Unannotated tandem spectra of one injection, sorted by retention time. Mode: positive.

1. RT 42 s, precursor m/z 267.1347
267.1346 100
239.0437 70
166.8665 52
98.9753 28
243.9142 26
179.0226 23
221.0331 21
161.0121 17
116.9859 17
158.9965 16
225.9035 9
177.0070 9
197.0331 8
149.0121 7
134.9964 7
257.0547 7
143.0013 6
164.9206 6
173.0122 5
191.0227 4
84.9598 4
238.8626 4
261.9244 4
262.0593 4
207.8934 4
249.1256 3
131.0014 3
221.1294 3

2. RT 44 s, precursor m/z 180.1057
180.1048 100
120.8783 35
96.9952 16
116.0019 4
97.9914 4
84.9598 4
134.0123 2
162.0913 1
115.0057 1
88.9527 1
78.9844 1
138.8885 1
161.9048 1
162.0065 1
162.0547 1
143.9968 1
120.0109 1
102.9701 1
121.0647 1
129.9906 1
118.8803 1
85.0286 1

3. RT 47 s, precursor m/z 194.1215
194.1206 100
96.9952 24
176.1101 11
170.9732 10
141.9704 6
120.8784 5
142.9781 4
84.9598 3
157.0097 2
115.0058 2
82.9334 2
108.9610 1
78.9846 1
156.9576 1
130.0166 1
118.9542 1
171.0061 1
147.9571 1
102.9701 1
148.0038 1
166.0146 1
134.9967 1
120.0112 1
152.9631 1
119.9621 1
135.0439 1
162.0070 1

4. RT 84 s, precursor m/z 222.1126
222.1106 100
204.1014 7
108.0444 6
194.0808 5
176.0690 4
204.0641 4
149.0236 4
126.0548 4
96.0443 4
176.1047 3
194.1169 3
178.1223 2
151.0502 2
81.0337 2
115.0502 2
125.0231 2
205.0968 2
148.0753 2
178.0860 1
162.0549 1
119.0491 1
152.0703 1
120.0805 1
134.0964 1
134.0595 1
110.0602 1
150.0916 1
122.0607 1

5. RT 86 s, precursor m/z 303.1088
113.0345 100
208.0717 70
96.0444 54
285.0889 6
285.1248 4
114.0550 4
95.0240 3
259.1117 3
259.1454 3
243.1391 2
257.1534 2
257.0920 2
187.1119 2
119.0854 2
81.0700 2
285.1866 2
285.2185 2
241.1311 1
175.0745 1
82.0652 1
213.0648 1
97.0650 1
157.1011 1
183.1153 1
121.1012 1
137.0587 1
173.1332 1
201.1271 1

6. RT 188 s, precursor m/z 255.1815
135.1167 100
238.1551 55
195.1491 54
212.1756 48
181.0691 32
126.1277 27
209.1293 16
180.0654 13
107.0854 12
93.0699 9
109.1011 9
178.1227 8
163.0584 7
237.1312 7
237.1591 7
169.1335 6
138.1274 6
152.1435 5
191.0681 4
113.0708 4
227.1389 4
162.0549 4
237.0718 4
209.0797 4
221.1298 4
149.0961 3
167.0698 3
149.0597 3

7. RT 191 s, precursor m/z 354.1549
336.1454 100
290.1384 27
272.1292 12
318.1347 12
336.0943 10
337.1319 10
300.1238 9
262.1446 9
336.1822 8
308.1514 8
260.1279 7
154.0501 7
194.0806 7
230.1170 7
226.0864 7
310.1547 7
230.0630 6
168.0654 6
241.1087 6
319.1196 6
252.1032 6
248.1279 6
258.1127 5
220.0972 5
142.0496 5
216.1025 5
246.1128 5
269.1037 5

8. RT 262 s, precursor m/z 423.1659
423.1603 100
405.1577 68
359.1496 55
387.1434 48
341.1390 44
377.1619 34
253.1227 31
299.1284 30
313.1436 29
406.1519 29
377.1171 28
109.0649 28
281.1173 27
345.1345 26
271.1306 26
295.1325 25
123.0805 25
267.1378 24
241.1221 24
159.0807 22
173.0960 22
331.1568 22
359.1115 22
271.1001 22
135.0803 21
369.1337 21
313.1071 21
405.1136 21

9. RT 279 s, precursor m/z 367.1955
367.1933 100
349.1279 12
349.1662 11
321.1332 11
303.1230 11
331.1176 9
285.1489 9
168.1023 9
257.1167 8
169.1045 8
215.1068 8
303.1595 8
261.1116 7
331.1546 7
173.0961 7
285.1128 6
229.1221 6
123.0804 6
189.0908 6
257.1536 6
243.1010 6
191.1063 6
187.1119 6
259.1332 6
243.1378 5
275.1293 5
313.1436 5
199.1120 5

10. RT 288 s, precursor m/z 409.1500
409.1447 100
391.1388 91
345.1338 65
391.1784 61
373.1280 58
363.1424 53
299.1283 43
327.1229 43
373.1658 40
285.1130 40
257.1174 39
327.1599 37
303.1227 37
317.1388 36
229.1219 35
215.1063 34
345.1703 33
173.0964 33
243.1011 30
331.1178 29
241.1225 29
271.1328 29
281.1176 28
185.0958 28
285.1491 28
374.1230 27
213.1279 27
161.0963 27

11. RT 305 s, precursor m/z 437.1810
437.1750 100
419.1733 82
373.1662 57
401.1603 49
355.1548 48
420.1718 42
327.1600 38
391.1810 38
313.1438 37
402.1606 35
373.1254 33
135.0801 31
243.1008 30
383.1476 29
295.1325 29
109.0649 28
123.0801 28
285.1490 27
227.1067 27
189.0907 27
267.1380 27
173.0960 26
187.1119 26
107.0855 26
419.1269 26
175.0750 26
241.1226 25
149.0961 25

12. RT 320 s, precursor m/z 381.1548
363.1432 100
317.1386 76
335.1482 70
299.1284 56
345.1335 54
275.1282 48
229.1200 46
271.1331 44
345.1702 44
257.1176 42
363.1805 41
201.1275 39
364.1391 38
109.0648 37
317.1751 37
303.1228 36
299.1642 36
289.1443 36
187.1119 35
215.1046 35
243.1387 34
189.0910 33
364.1793 32
211.1126 30
159.1168 30
161.0961 30
163.0752 30
173.0960 29

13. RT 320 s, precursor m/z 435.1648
417.1483 100
371.1490 76
389.1593 59
325.1439 56
417.2057 53
399.1899 53
399.1446 53
283.1330 44
343.1539 43
353.1373 40
329.1384 38
173.0962 38
371.1893 38
109.0649 36
135.0804 35
297.1485 35
311.1643 34
255.1377 34
311.1276 34
353.1755 34
279.1381 33
175.1112 33
357.1339 32
161.0959 32
123.0805 32
213.0907 31
211.1126 30
189.0911 30

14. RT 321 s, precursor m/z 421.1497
403.1819 100
385.1678 75
403.1378 73
357.1710 66
339.1597 52
357.1336 51
375.1365 49
375.1868 47
173.0961 46
269.1176 43
311.1279 41
311.1647 40
161.0961 39
297.1491 39
255.1379 39
109.0648 39
135.0805 39
385.1274 37
329.1386 36
227.1069 36
269.1525 36
177.0910 36
107.0856 35
283.1333 35
187.1119 34
251.1439 33
367.1540 33
343.1554 32

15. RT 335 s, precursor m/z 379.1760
379.1786 100
361.1653 56
315.1600 39
343.1548 35
333.1732 32
297.1487 30
361.1264 25
269.1535 24
273.1486 20
229.1223 18
287.1639 18
333.1323 18
315.1230 17
255.1378 17
301.1444 17
123.0805 16
362.1659 16
161.0963 15
241.1229 15
157.1013 15
325.1440 14
187.1119 14
135.0804 14
199.1114 14
231.1017 14
273.1127 14
287.1281 14
173.0964 14

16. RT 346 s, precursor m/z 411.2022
165.0911 100
375.1827 80
125.0597 61
329.1754 59
175.1116 54
287.1646 53
109.0648 52
139.0755 49
205.1224 48
393.1969 47
231.1377 47
137.0963 46
135.0806 46
189.1274 42
99.0440 41
376.1397 40
357.1705 39
215.1069 39
193.0862 38
187.1118 38
347.1866 36
269.1540 36
277.1442 36
203.1066 35
161.1327 34
123.0806 33
233.1169 32
161.0963 32

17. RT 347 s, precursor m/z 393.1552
393.1518 100
375.1428 97
375.1818 75
329.1386 69
347.1497 65
329.1755 62
357.1710 59
357.1326 47
283.1328 45
301.1437 43
311.1643 42
316.1083 40
269.1175 40
311.1280 39
287.1281 37
255.1382 36
269.1534 36
135.0806 34
376.1843 33
123.0805 32
241.1231 32
189.0912 32
187.1120 32
109.0649 31
157.1013 31
213.1271 31
199.1118 31
173.0961 31

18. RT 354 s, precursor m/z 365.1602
365.1564 100
347.1491 75
301.1433 51
319.1542 46
329.1380 38
329.1753 37
301.1801 33
347.1864 32
241.1231 31
273.1502 29
259.1325 28
283.1689 28
283.1331 28
213.1279 27
255.1384 25
287.1281 25
123.0804 24
157.1012 23
173.0961 20
189.0910 20
159.1169 20
227.1433 19
348.1460 19
133.1012 19
145.1009 19
171.1171 18
231.1373 18
217.1223 18

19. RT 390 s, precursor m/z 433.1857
415.1715 100
369.1699 75
397.1625 59
387.1787 50
351.1595 47
119.0858 46
109.0649 44
415.2174 44
327.1594 41
161.0960 41
107.0855 40
341.1753 39
323.1641 39
135.0804 39
149.0962 39
189.0910 37
309.1488 37
281.1537 36
157.1010 36
145.1015 36
133.1012 33
187.1115 33
199.1118 32
95.0856 32
165.0907 31
147.0808 31
121.1013 31
173.0961 30

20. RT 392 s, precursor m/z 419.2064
419.2101 100
401.1969 96
401.1578 73
355.1909 65
355.1535 64
383.1872 58
373.2059 50
107.0855 41
373.1603 41
173.0958 38
135.0803 38
123.0805 38
109.0647 37
327.1589 36
187.1120 36
145.1013 35
313.1437 35
161.0963 35
309.1487 35
159.1167 34
341.1756 34
281.1533 34
149.0961 34
309.1852 33
267.1377 33
175.1117 33
95.0855 33
133.1011 32

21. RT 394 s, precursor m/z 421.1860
403.1753 100
421.1831 91
357.1694 77
375.1806 57
385.1609 55
404.1729 55
339.1583 46
297.1487 46
315.1589 43
109.0647 41
386.1628 40
311.1641 40
107.0854 37
119.0855 36
343.1544 36
123.0805 36
145.1012 36
269.1523 34
175.1116 34
403.2155 34
203.1063 34
255.1384 34
133.1014 34
199.1118 33
385.2084 33
187.1119 33
135.0802 33
189.0909 32

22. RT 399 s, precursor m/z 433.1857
433.1812 100
415.1684 67
387.1797 47
415.2142 45
398.1644 41
369.1695 40
397.1580 33
119.0855 30
135.0804 29
369.2069 28
173.0960 28
397.2074 27
159.1167 26
133.1012 26
323.1640 24
309.1488 24
351.1968 24
123.0805 24
107.0854 24
149.0962 24
171.1169 23
161.0963 23
175.1119 23
295.1691 22
109.0648 22
145.1010 22
341.1747 22
93.0699 22

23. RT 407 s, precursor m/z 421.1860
403.1714 100
375.1811 66
357.1693 62
114.1275 49
404.1701 48
107.0856 45
311.1640 44
385.1608 44
403.2138 44
386.1659 44
123.0805 43
297.1482 43
329.1751 42
109.0647 41
145.1009 39
95.0855 39
339.1588 39
135.0804 37
161.0959 37
171.1171 36
149.0960 36
315.1584 35
269.1533 34
119.0854 33
109.1012 33
187.1113 33
165.0911 32
159.1165 32

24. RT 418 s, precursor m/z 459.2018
459.1978 100
441.1875 34
133.1012 28
395.1829 26
161.0961 25
107.0856 25
123.0805 25
145.1010 22
119.0858 21
149.0962 21
335.1647 21
441.2341 21
413.1918 20
147.0806 20
159.1168 20
173.0961 20
95.0855 20
159.0807 20
381.1687 19
175.0758 19
171.1169 18
121.1011 18
157.1015 18
353.1750 18
175.1122 18
135.0807 17
279.1384 17
105.0701 17

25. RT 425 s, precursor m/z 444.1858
444.1815 100
289.1115 12
427.2058 11
381.1879 11
117.0911 11
409.1916 11
426.1999 8
123.0801 8
119.0858 8
107.0854 7
95.0857 7
391.1777 7
135.0802 7
395.1705 7
149.0961 6
151.0746 6
121.1005 6
161.0951 6
205.1210 6
109.0642 6
187.1106 6
163.1110 6
177.0896 6
97.0644 6
363.1775 6
145.1005 6
83.0489 6
173.0950 6

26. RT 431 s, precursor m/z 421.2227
421.2274 100
385.2018 92
403.2202 79
119.0855 59
403.1643 57
357.1682 40
375.1765 39
109.0648 39
161.0959 38
123.0802 37
357.2091 37
121.1012 36
95.0856 35
367.1922 34
187.1121 34
135.0804 34
171.1171 34
386.2090 33
97.0650 33
339.1960 32
145.1009 31
404.1765 31
385.1616 31
269.1537 31
149.0961 30
159.1171 28
183.1171 28
325.1801 28

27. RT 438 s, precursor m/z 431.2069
431.2097 100
413.1976 52
367.1908 29
173.0962 26
135.0806 25
385.2036 24
109.0649 22
133.1014 22
395.1820 22
353.1755 22
161.0959 21
95.0856 21
107.0857 20
385.1573 20
325.1802 19
175.1126 19
119.0854 18
349.1798 18
145.1014 17
413.1571 17
149.0963 17
177.0909 17
203.1058 17
199.1113 17
121.1013 17
157.1010 16
201.1273 16
395.2233 16

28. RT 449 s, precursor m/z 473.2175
473.2142 100
455.1992 46
409.1986 23
119.0854 23
357.1696 22
339.1591 21
121.1010 21
161.0962 21
95.0855 20
123.0804 20
427.2109 20
135.0802 19
133.1011 19
175.1118 18
279.1384 18
149.0962 18
99.0440 18
159.1167 18
173.0963 17
107.0856 16
395.1840 16
251.1078 16
269.1178 16
93.0700 16
157.1012 16
253.1226 15
367.1550 15
197.0966 15

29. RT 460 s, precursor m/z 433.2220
415.2165 100
369.2083 67
397.2028 66
415.1718 61
119.0856 58
121.1010 53
145.1011 50
107.0854 50
159.1170 49
109.0648 47
161.0962 46
95.0854 46
149.0958 45
175.1119 44
387.1724 43
133.1009 43
351.1945 43
369.1664 41
105.0698 40
109.1012 39
171.1165 38
135.0804 38
157.1007 37
81.0702 37
327.1585 36
173.0962 36
191.1066 36
147.0801 35

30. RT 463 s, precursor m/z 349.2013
349.1982 100
285.1850 71
331.1903 70
303.1592 45
313.1800 45
331.1532 44
269.1900 42
303.1956 36
285.1485 32
271.1692 30
247.1330 29
145.1014 29
243.1382 27
271.1333 25
161.0963 25
159.1170 25
121.1010 24
107.0855 24
95.0855 24
119.0856 24
175.1119 23
173.0965 23
123.0804 22
135.0803 22
133.1010 22
289.1443 22
157.1013 22
93.0699 22

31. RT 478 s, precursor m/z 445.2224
445.2256 100
427.2146 63
409.2000 43
107.0857 38
381.2059 34
133.1013 33
121.1011 32
95.0857 31
399.2203 30
135.0806 29
175.1121 29
119.0851 28
109.1014 27
123.0807 26
173.0966 25
427.1687 24
145.1009 24
171.1173 23
161.0963 22
177.0907 22
345.1837 21
149.0958 21
147.1168 20
157.1012 20
363.1959 20
385.2049 20
93.0699 20
159.1173 20

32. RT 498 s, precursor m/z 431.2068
431.2012 100
413.2423 52
413.1858 39
95.0855 34
395.2269 30
121.1011 30
385.1999 29
107.0856 28
367.1883 27
145.1008 27
109.0650 27
161.0960 26
133.1011 26
157.1009 26
173.0964 24
119.0855 23
159.1170 23
123.0804 22
187.1122 22
135.0805 22
163.1115 22
109.1014 22
149.0962 21
81.0700 21
367.2306 20
189.1277 19
147.1169 19
175.1116 19

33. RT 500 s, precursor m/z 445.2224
445.2190 100
427.2076 58
107.0857 42
133.1012 39
109.1013 36
135.0802 33
409.1962 33
173.0964 32
121.1011 31
399.2193 31
95.0854 30
381.2037 30
119.0856 30
81.0702 29
93.0700 28
149.0962 28
161.0963 27
147.1167 27
123.0804 27
159.1169 27
163.1113 25
165.0914 25
109.0648 24
145.1012 24
137.0962 24
175.1120 23
157.1011 23
105.0698 23

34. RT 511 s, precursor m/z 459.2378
459.2414 100
441.2282 50
423.2124 47
107.0856 46
121.1013 43
95.0855 37
161.0960 37
175.1116 36
123.0803 36
133.1011 35
135.0804 34
81.0700 34
147.1170 33
159.1167 33
109.1014 33
149.0963 32
119.0857 32
171.1168 31
199.1116 30
145.1016 28
395.2205 27
105.0699 26
157.1009 26
93.0699 26
109.0649 25
137.0962 24
173.1323 24
135.1168 23

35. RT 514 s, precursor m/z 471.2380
471.2417 100
95.0856 41
87.0442 34
121.1011 33
109.1011 30
453.2254 30
133.1011 29
175.1119 29
173.1322 28
105.0699 28
159.1167 28
119.0855 28
147.1163 27
407.2178 27
145.1013 26
157.1012 26
123.0804 26
107.0855 26
135.0805 26
161.0967 25
109.0648 24
189.1270 24
201.1273 24
425.2292 23
171.1165 22
187.1118 22
81.0701 22
173.0960 21

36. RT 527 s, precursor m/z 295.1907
277.1799 100
295.1930 86
249.1856 59
107.0855 58
119.0854 54
133.1009 53
109.1013 48
95.0856 44
121.1011 42
207.1012 40
93.0700 37
147.1170 36
109.0648 36
123.0806 36
161.0959 34
259.1697 34
159.1161 32
277.1240 32
161.1327 31
81.0700 30
137.0958 29
105.0699 29
145.1011 29
179.1066 28
175.1123 28
135.0807 26
203.1064 26
217.1226 26

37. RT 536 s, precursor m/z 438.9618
371.9383 100
418.9553 54
369.9426 30
240.9540 11
398.9493 11
438.9617 10
352.9642 6
207.0915 6
421.1948 4
203.1795 3
121.1012 3
107.0857 3
133.1010 3
191.1798 3
95.0857 3
119.0854 2
135.1168 2
254.9707 2
105.0697 2
159.1166 2
109.1013 2
191.1067 2
378.1188 2
149.0961 2
93.0699 2
335.9366 2
81.0699 2
147.1169 2

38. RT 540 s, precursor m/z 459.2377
459.2407 100
441.2168 50
107.0855 49
133.1011 49
119.0857 47
121.1012 47
441.2670 39
123.0804 38
149.0962 36
442.1797 35
95.0854 34
423.2632 34
175.1123 33
109.1011 31
159.1168 29
413.2329 29
161.0960 28
173.1328 28
135.0804 28
135.1165 28
145.1016 28
93.0698 28
81.0700 27
171.1169 27
105.0698 27
163.1117 25
123.1167 25
189.0913 25

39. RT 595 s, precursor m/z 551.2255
133.1008 100
107.0856 96
119.0854 83
121.1011 82
145.1009 74
109.1011 74
95.0856 73
159.1166 73
123.0805 70
109.0649 64
147.1167 56
135.1169 52
135.0804 49
125.0960 47
231.1381 46
149.0959 45
97.0646 45
105.0697 45
177.1272 44
161.0963 42
173.1333 41
533.2537 40
191.1424 40
213.1274 39
95.0492 39
187.1116 39
163.0752 39
111.0802 38

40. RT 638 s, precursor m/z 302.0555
302.0553 100
287.0318 11
286.0240 7
218.0367 4

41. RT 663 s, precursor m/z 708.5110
495.2658 100
439.2033 56
607.3911 54
551.3284 52
663.4537 43
383.1407 29
497.2722 15
496.2694 13
327.0781 11
665.4603 10
609.3978 9
553.3345 8
440.2070 8
441.2097 6
552.3310 4
384.1448 3
608.3943 3
385.1463 2
328.0806 1
664.4584 1
251.0474 1

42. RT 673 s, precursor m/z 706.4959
495.2660 100
439.2035 55
607.3911 52
551.3286 52
663.4539 34
383.1409 29
327.0781 12
357.0677 9
91.0575 7
355.0702 6
299.0609 5
285.0089 4
301.0598 4
356.0711 4
223.0638 3
287.0071 3
225.0427 3
300.0623 2
286.0096 2
373.1021 2
225.0619 1
224.0651 1
371.1016 1

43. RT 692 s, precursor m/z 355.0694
91.0574 100
285.0097 78
355.0700 62
268.9783 19
303.0203 18
114.0734 7
93.0367 4
266.9995 4
75.0263 2
308.0300 1

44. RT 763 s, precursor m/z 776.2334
355.0700 100
299.0620 91
91.0575 75
359.0285 71
285.0097 56
371.1011 30
225.0429 27
223.0639 27
429.0900 25
167.0555 24
373.0803 14
149.0448 12
281.0526 11
303.0193 11
268.9789 10
297.0825 7
445.1194 6
324.9869 6
239.0952 5
227.0222 5
114.0733 4
283.0292 4
341.0197 4
447.1001 3
344.9766 3
342.9973 3
415.0396 3
513.2045 3

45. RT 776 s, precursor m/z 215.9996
87.9771 100
173.9886 61
134.0714 2
216.0007 2
175.0980 2
174.1021 1
188.1189 1
80.0497 1
86.9871 1
199.0971 1

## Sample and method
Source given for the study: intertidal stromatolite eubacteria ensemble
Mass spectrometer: Q Exactive
Study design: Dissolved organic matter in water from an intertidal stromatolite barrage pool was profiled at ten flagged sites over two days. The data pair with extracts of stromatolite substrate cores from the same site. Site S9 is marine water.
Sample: method: C18 reverse phase, positive ESI, Q Exactive; setting: stromatolite barrage pool; material: pool water (dissolved organic matter); site: S1
Title: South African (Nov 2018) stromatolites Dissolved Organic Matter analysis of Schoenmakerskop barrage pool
